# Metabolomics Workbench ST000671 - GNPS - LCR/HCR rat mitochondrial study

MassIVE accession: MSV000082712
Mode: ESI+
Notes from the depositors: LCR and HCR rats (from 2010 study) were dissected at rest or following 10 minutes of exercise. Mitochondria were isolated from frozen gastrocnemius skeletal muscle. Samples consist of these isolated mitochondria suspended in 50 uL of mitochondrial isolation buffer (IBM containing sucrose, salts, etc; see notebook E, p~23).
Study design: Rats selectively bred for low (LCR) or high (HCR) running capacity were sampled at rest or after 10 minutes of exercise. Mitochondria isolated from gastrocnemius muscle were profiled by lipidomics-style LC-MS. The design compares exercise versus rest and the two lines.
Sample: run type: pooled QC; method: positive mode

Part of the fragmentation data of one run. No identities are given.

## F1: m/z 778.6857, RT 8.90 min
strong (>30%): 743.639 743.605 725.612 193.010
medium (5-30%): 473.323 551.500 575.497 221.043 761.641 237.049 88.113 575.516
weak (<5%): 473.348 209.014

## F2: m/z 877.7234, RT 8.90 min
strong (>30%): 521.432 818.624 184.071
medium (5-30%): 739.526

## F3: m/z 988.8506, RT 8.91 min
strong (>30%): 988.848
weak (<5%): 900.721 893.517 100.112 102.128

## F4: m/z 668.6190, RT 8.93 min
strong (>30%): 633.579 668.627
medium (5-30%): 633.618 339.292 369.327

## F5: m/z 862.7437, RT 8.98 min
strong (>30%): 862.746 827.712
medium (5-30%): 549.489 571.473 575.509 573.485 809.705 261.225 599.499 761.578 547.471 565.476
weak (<5%): 545.457 563.464

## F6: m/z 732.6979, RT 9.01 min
strong (>30%): 732.694 184.076 547.332
medium (5-30%): 88.113 373.297 715.591 672.613 715.490 177.111 215.187 193.016
weak (<5%): 89.065 342.218 120.998

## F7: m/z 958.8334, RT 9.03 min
strong (>30%): 958.843
medium (5-30%): 923.768 88.115 577.517 667.542
weak (<5%): 941.706 603.542 898.638 857.706 658.496 639.501 604.526 599.500 857.757

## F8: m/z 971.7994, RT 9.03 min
strong (>30%): 971.796
medium (5-30%): 846.554 100.117 807.638
weak (<5%): 59.063 909.623 594.267 936.654 101.117

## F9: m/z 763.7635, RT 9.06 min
strong (>30%): 646.655 664.663 763.766 184.073 100.113
medium (5-30%): 264.269 681.614 646.626 101.113 628.648
weak (<5%): 185.075 319.200 446.365 59.065

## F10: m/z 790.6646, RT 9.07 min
strong (>30%): 790.659 184.075
medium (5-30%): 731.515 88.112

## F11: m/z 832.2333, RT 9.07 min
strong (>30%): 832.222
medium (5-30%): 355.072 341.018 281.049 184.078 207.036 266.991 221.089 415.034 355.092
weak (<5%): 400.969

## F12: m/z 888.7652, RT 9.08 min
strong (>30%): 853.729 888.761
medium (5-30%): 597.485 871.739 573.502 571.470 575.493
weak (<5%): 615.482 261.223 577.520 835.723 243.208 835.710 599.505

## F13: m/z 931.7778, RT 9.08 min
strong (>30%): 931.789
medium (5-30%): 632.499 578.518 630.489 896.728 633.509 631.487 604.544 629.474 629.491 914.767
weak (<5%): 293.212 634.540 276.202

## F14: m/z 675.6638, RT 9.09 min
strong (>30%): 640.625
medium (5-30%): 360.351 675.660
weak (<5%): 658.639

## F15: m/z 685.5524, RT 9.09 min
strong (>30%): 468.419 467.410 440.379 412.350 496.439 411.340 439.388 468.400 524.463 495.429
medium (5-30%): 369.339 317.212 495.441 155.141

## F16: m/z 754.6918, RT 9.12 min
strong (>30%): 754.689
medium (5-30%): 88.113 523.469
weak (<5%): 551.521 613.554 184.077 695.453 371.361 681.617 88.073

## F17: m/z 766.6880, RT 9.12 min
strong (>30%): 766.690
medium (5-30%): 681.623 679.563 88.114 184.073 100.115 581.529
weak (<5%): 579.523 102.127 707.513 507.448 764.200 581.553 369.354

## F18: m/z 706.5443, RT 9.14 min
strong (>30%): 369.352
medium (5-30%): 671.568 367.339 671.592 161.139 629.509
weak (<5%): 303.231 278.192 259.236 219.216 163.149 175.146 671.541

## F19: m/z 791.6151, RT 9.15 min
strong (>30%): 791.611
medium (5-30%): 791.573 791.695 791.672
weak (<5%): 791.723 791.501

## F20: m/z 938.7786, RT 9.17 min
strong (>30%): 903.740 601.513
medium (5-30%): 621.479 603.535 575.505 623.497 647.494 577.524 575.521
weak (<5%): 577.497 921.748 549.497 339.300 920.767

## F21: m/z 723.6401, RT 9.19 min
strong (>30%): 723.632
medium (5-30%): 663.447 608.562
weak (<5%): 59.065

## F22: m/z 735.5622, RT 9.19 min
strong (>30%): 735.571
medium (5-30%): 519.447 367.220 610.260 496.457 439.380
weak (<5%): 369.351

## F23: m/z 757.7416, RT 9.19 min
strong (>30%): 757.742
medium (5-30%): 100.113 697.588 337.242 338.247
weak (<5%): 696.562 417.302 83.088 696.583 399.298 55.060 184.074 398.285 337.274

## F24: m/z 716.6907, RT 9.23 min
strong (>30%): 716.690
medium (5-30%): 59.064
weak (<5%): 438.360 500.412 165.089 88.112 282.280

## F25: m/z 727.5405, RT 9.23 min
strong (>30%): 727.537
weak (<5%): 337.106

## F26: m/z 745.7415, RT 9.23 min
strong (>30%): 745.739 88.114
medium (5-30%): 88.078
weak (<5%): 369.339 184.067 184.081

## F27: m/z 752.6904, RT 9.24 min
strong (>30%): 88.114
medium (5-30%): 88.079 89.114 74.097 392.306

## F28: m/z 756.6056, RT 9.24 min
strong (>30%): 756.606 696.583 337.242
weak (<5%): 360.341 397.302 184.076 416.312 381.257 458.319 365.129 483.371 100.113 355.244

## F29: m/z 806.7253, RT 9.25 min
strong (>30%): 575.503 702.609 184.072
medium (5-30%): 789.661 547.471 88.114 623.503 549.486 747.486 603.537 343.264 521.452 415.251
weak (<5%): 422.338

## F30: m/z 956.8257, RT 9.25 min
strong (>30%): 603.535 921.732 683.529 579.523
medium (5-30%): 637.496 602.517 939.695 905.770 665.521 88.112 577.544 429.379 921.776 655.500

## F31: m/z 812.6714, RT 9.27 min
strong (>30%): 812.680 184.074
medium (5-30%): 517.425 491.406 519.448 795.647 595.467
weak (<5%): 547.465 551.497 545.451 515.411 185.071 337.285 601.503

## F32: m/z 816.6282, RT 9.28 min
strong (>30%): 756.616 184.072 816.632
medium (5-30%): 758.561 756.545
weak (<5%): 696.612 337.250 814.089 696.630 185.076 337.235 798.577 765.511 754.549

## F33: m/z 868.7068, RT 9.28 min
strong (>30%): 868.701
weak (<5%): 810.595 783.570 783.621 595.486

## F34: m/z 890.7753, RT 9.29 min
strong (>30%): 855.742 890.776
medium (5-30%): 599.502 577.515 573.484 837.730 261.220
weak (<5%): 601.523 575.498 617.506 592.508 616.496 243.212 591.493

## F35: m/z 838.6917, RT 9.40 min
strong (>30%): 838.689
medium (5-30%): 519.437 761.505 565.477 773.544
weak (<5%): 821.661 184.073 517.424 541.419 599.490 621.479 791.568 551.502 779.606

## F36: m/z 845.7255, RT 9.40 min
strong (>30%): 758.571 589.484
medium (5-30%): 551.503 184.075 687.577 785.516 407.198 597.487 589.511
weak (<5%): 786.589 277.213 545.432 351.140 101.112

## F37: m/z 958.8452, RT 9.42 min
strong (>30%): 958.835
medium (5-30%): 647.504 88.114
weak (<5%): 941.714 605.549 649.516 645.500 605.569 923.809 821.461 821.479 923.766 613.476 605.523

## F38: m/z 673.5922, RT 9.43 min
strong (>30%): 673.587 369.353
medium (5-30%): 305.256 175.146 367.334 147.113
weak (<5%): 259.168 243.211 109.101 88.111

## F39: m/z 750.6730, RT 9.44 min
strong (>30%): 750.673
medium (5-30%): 88.113
weak (<5%): 453.393 549.489 477.391 451.380 491.407

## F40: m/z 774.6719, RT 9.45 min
strong (>30%): 774.666
medium (5-30%): 88.113 184.071
weak (<5%): 686.544 756.533 689.602 551.495 518.491 756.553 689.581 756.586 161.137 551.511 369.350

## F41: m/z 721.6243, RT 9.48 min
strong (>30%): 721.621
medium (5-30%): 451.225 580.541
weak (<5%): 59.060 451.209

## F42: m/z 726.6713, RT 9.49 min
strong (>30%): 726.669
medium (5-30%): 537.478 509.461 88.116
weak (<5%): 467.413 453.410 667.487 467.426

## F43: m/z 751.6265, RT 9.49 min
strong (>30%): 88.112 550.482 549.503
medium (5-30%): 89.115
weak (<5%): 163.149

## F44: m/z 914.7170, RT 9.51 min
strong (>30%): 897.749 615.494
medium (5-30%): 603.531 601.520 617.507 613.494 577.520 879.754 599.495 569.449 595.462 277.216
weak (<5%): 339.276 617.549

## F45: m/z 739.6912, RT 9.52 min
strong (>30%): 440.383 466.398 578.523 465.393 439.379 522.461 494.426 550.489
medium (5-30%): 468.412 521.460 577.507 493.422 552.510 467.411

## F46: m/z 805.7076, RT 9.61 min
strong (>30%): 413.269 59.068 577.510 523.385
medium (5-30%): 622.493 143.154 184.074

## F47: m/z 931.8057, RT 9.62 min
strong (>30%): 931.797
medium (5-30%): 871.618 846.662
weak (<5%): 605.538 317.183 59.064 795.660 873.692 604.522 88.111 88.122

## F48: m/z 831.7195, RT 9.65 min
strong (>30%): 821.644 59.062 648.508 184.071 746.650
medium (5-30%): 772.492

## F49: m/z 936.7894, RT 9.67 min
strong (>30%): 625.522 601.519 623.503
medium (5-30%): 615.479 919.737 599.500 88.110 639.504 873.688 627.532 339.275 627.548 577.524
weak (<5%): 919.707

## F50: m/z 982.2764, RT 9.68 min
strong (>30%): 982.272 964.738
medium (5-30%): 429.078 341.019 503.087 964.710
weak (<5%): 505.097 221.083 429.100 88.119 291.227 281.035

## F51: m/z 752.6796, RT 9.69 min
strong (>30%): 752.672 493.419
medium (5-30%): 453.400 479.415 495.433 734.739 481.429 535.473 577.509 392.302
weak (<5%): 88.113 563.520 549.491 591.524

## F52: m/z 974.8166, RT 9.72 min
strong (>30%): 974.815
medium (5-30%): 100.112 892.697

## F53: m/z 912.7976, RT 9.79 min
strong (>30%): 601.516
medium (5-30%): 603.534 895.734
weak (<5%): 615.500 613.481 575.503 877.720 597.496 88.113 599.482 877.781 265.253 599.510 599.558

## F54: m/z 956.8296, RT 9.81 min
strong (>30%): 874.705 956.835
medium (5-30%): 798.639 610.476 921.760 898.722 873.661 873.711 88.117
weak (<5%): 871.674 871.695 88.076

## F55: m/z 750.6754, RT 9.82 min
strong (>30%): 750.676 88.113

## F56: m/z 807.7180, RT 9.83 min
strong (>30%): 807.717
medium (5-30%): 184.075 575.505 562.497 624.487 519.447
weak (<5%): 547.457 495.451 706.543 59.067 59.059 59.071

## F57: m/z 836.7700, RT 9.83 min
strong (>30%): 836.765
medium (5-30%): 577.520 88.113 551.500
weak (<5%): 549.488 184.076 523.468 579.529 563.471 578.533 88.078 100.114 653.593 653.615

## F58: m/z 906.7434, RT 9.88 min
strong (>30%): 906.750 824.675
medium (5-30%): 587.502 823.684 899.721 585.488
weak (<5%): 561.484 625.518 587.478 889.731 621.486 889.845 335.257 577.500

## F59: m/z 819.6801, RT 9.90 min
strong (>30%): 522.460 602.523 521.456 546.460 520.445 574.490 519.441 548.476 576.508
medium (5-30%): 601.519 545.457 802.699 573.487 547.473

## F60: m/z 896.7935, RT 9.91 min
strong (>30%): 599.500 879.735 601.512
medium (5-30%): 597.486 598.492 574.493 575.496 600.507 603.527 625.515 596.477 602.522 624.505 623.495
